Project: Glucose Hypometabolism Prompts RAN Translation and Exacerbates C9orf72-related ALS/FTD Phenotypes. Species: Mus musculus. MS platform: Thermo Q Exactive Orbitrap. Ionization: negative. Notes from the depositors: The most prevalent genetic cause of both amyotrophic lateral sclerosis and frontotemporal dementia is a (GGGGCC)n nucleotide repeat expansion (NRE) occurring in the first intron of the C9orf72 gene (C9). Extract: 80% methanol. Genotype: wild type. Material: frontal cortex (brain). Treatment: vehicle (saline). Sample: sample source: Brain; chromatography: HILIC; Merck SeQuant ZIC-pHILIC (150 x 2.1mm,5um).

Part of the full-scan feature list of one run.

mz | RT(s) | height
81.530 | 313 | 2.2e5
112.999 | 313 | 1.9e5
430.095 | 313 | 1.4e5
126.936 | 313 | 1.4e5
107.036 | 313 | 1.3e5
288.072 | 313 | 1.2e5
352.106 | 313 | 1.1e5
636.163 | 313 | 9.1e4
498.142 | 313 | 7.8e4
559.182 | 313 | 7.3e4
466.102 | 313 | 4.5e4
544.180 | 313 | 4.1e4
325.306 | 313 | 3.7e4
326.923 | 313 | 3.6e4
556.171 | 313 | 2.9e4
128.933 | 314 | 8.9e4
807.272 | 314 | 8.0e4
185.057 | 314 | 7.7e4
424.088 | 314 | 6.9e4
380.083 | 314 | 6.1e4
356.121 | 314 | 5.4e4
436.195 | 314 | 5.4e4
446.070 | 314 | 3.8e4
623.175 | 314 | 3.5e4
281.249 | 314 | 2.7e4
325.955 | 315 | 1.9e5
326.084 | 315 | 1.8e5
191.020 | 315 | 1.5e5
134.006 | 315 | 1.0e5
370.075 | 315 | 9.5e4
178.051 | 315 | 7.4e4
309.096 | 315 | 6.9e4
83.025 | 315 | 5.8e4
266.070 | 315 | 4.0e4
134.056 | 315 | 3.9e4
577.150 | 315 | 3.7e4
265.974 | 315 | 3.6e4
134.037 | 315 | 2.2e4
543.177 | 316 | 2.2e5
267.086 | 316 | 2.1e5
170.997 | 316 | 1.1e5
239.140 | 316 | 5.0e4
394.034 | 316 | 4.2e4
313.090 | 316 | 3.7e4
292.086 | 316 | 3.2e4
233.012 | 316 | 3.0e4
558.186 | 316 | 3.0e4
306.068 | 316 | 2.9e4
231.135 | 316 | 1.9e4
237.124 | 318 | 9.8e4
555.168 | 318 | 7.9e4
364.066 | 318 | 7.2e4
409.117 | 318 | 6.9e4
639.161 | 318 | 3.6e4
504.221 | 318 | 3.2e4
133.052 | 318 | 2.8e4
139.007 | 319 | 4.2e4
238.108 | 319 | 3.2e4
175.025 | 319 | 2.9e4
176.035 | 319 | 2.8e4
593.207 | 319 | 2.6e4
331.089 | 320 | 4.3e4
197.057 | 320 | 3.4e4
167.046 | 320 | 3.3e4
364.107 | 320 | 2.6e4
392.138 | 321 | 2.4e5
96.009 | 321 | 8.7e4
719.164 | 321 | 4.9e4
141.011 | 321 | 3.1e4
366.015 | 321 | 2.9e4
202.072 | 321 | 2.7e4
238.994 | 321 | 2.4e4
512.098 | 321 | 2.2e4
490.117 | 322 | 6.4e4
305.023 | 322 | 6.4e4
391.142 | 322 | 6.3e4
125.900 | 322 | 3.4e4
294.993 | 322 | 3.0e4
122.033 | 322 | 2.6e4
452.078 | 322 | 2.5e4
137.967 | 322 | 2.2e4
134.043 | 324 | 5.8e4
240.970 | 324 | 4.0e4
232.029 | 324 | 3.4e4
140.047 | 324 | 3.3e4
113.061 | 324 | 3.0e4
96.987 | 324 | 2.5e4
220.944 | 324 | 2.3e4
299.006 | 325 | 7.8e4
401.144 | 325 | 4.8e4
448.040 | 325 | 4.3e4
109.029 | 325 | 2.5e4
345.015 | 325 | 2.5e4
227.140 | 325 | 2.3e4
99.045 | 325 | 2.2e4
160.077 | 325 | 1.9e4
223.020 | 326 | 1.9e5
170.024 | 326 | 1.5e5
392.089 | 326 | 7.5e4
263.012 | 326 | 5.3e4
172.021 | 326 | 5.0e4
128.030 | 326 | 3.0e4
129.092 | 326 | 2.8e4
262.955 | 326 | 2.2e4
260.046 | 326 | 2.2e4
197.043 | 327 | 1.8e5
328.984 | 327 | 2.6e4
119.000 | 327 | 2.3e4
192.067 | 327 | 2.1e4
112.922 | 329 | 2.2e4
530.043 | 329 | 1.9e4
170.833 | 330 | 5.4e4
214.049 | 330 | 4.0e4
111.056 | 330 | 3.9e4
141.023 | 330 | 2.6e4
466.051 | 330 | 2.4e4
168.836 | 331 | 3.5e4
218.049 | 331 | 3.2e4
241.067 | 331 | 2.3e4
178.072 | 334 | 1.1e5
283.029 | 334 | 2.2e4
181.009 | 335 | 7.9e4
175.097 | 336 | 2.6e4
141.011 | 336 | 2.3e4
204.970 | 338 | 4.5e4
131.035 | 339 | 2.7e5
158.910 | 339 | 4.3e4
142.996 | 339 | 3.2e4
186.113 | 339 | 2.7e4
138.031 | 339 | 2.3e4
100.012 | 339 | 1.9e4
381.009 | 340 | 2.0e4
276.931 | 340 | 2.0e4
113.049 | 341 | 4.8e4
135.031 | 341 | 3.5e4
119.030 | 341 | 3.5e4
146.028 | 343 | 1.4e5
174.023 | 343 | 1.4e5
286.974 | 343 | 2.7e4
176.039 | 344 | 1.4e5
125.900 | 344 | 5.2e4
340.924 | 344 | 3.5e4
264.145 | 344 | 3.2e4
119.069 | 344 | 2.2e4
256.026 | 344 | 1.9e4
128.030 | 347 | 2.9e4
141.011 | 347 | 2.4e4
127.040 | 351 | 7.8e4
251.078 | 352 | 2.1e4
233.013 | 352 | 2.1e4
418.093 | 353 | 4.5e4
489.073 | 353 | 2.0e4
184.038 | 353 | 1.8e4
148.061 | 354 | 2.7e5
118.918 | 354 | 2.2e5
347.047 | 354 | 5.7e4
362.988 | 354 | 3.6e4
242.960 | 354 | 3.2e4
127.897 | 354 | 2.3e4
208.083 | 354 | 2.2e4
195.855 | 354 | 2.2e4
385.086 | 356 | 4.2e4
423.044 | 356 | 2.8e4
121.004 | 356 | 2.6e4
360.998 | 356 | 2.6e4
280.036 | 356 | 2.4e4
120.066 | 356 | 2.3e4
407.056 | 356 | 2.1e4
145.087 | 356 | 1.9e4
168.836 | 357 | 1.8e5
407.068 | 357 | 1.5e5
494.121 | 357 | 1.5e5
200.056 | 357 | 1.0e5
244.059 | 357 | 8.1e4
591.117 | 357 | 8.1e4
147.066 | 357 | 7.0e4
341.039 | 357 | 6.2e4
174.829 | 357 | 6.1e4
116.929 | 357 | 5.1e4
454.150 | 357 | 4.8e4
425.013 | 357 | 3.2e4
452.134 | 357 | 3.1e4
119.976 | 357 | 3.1e4
531.096 | 357 | 2.9e4
176.826 | 357 | 2.8e4
518.144 | 357 | 2.5e4
525.087 | 357 | 2.5e4
443.075 | 357 | 2.1e4
673.120 | 357 | 2.1e4
372.105 | 357 | 2.1e4
385.074 | 357 | 2.0e4
208.065 | 357 | 1.9e4
509.113 | 358 | 9.3e4
269.059 | 358 | 3.9e4
435.089 | 358 | 3.3e4
289.067 | 358 | 2.8e4
607.091 | 358 | 1.9e4
147.946 | 360 | 4.8e4
301.021 | 360 | 3.2e4
132.868 | 360 | 2.3e4
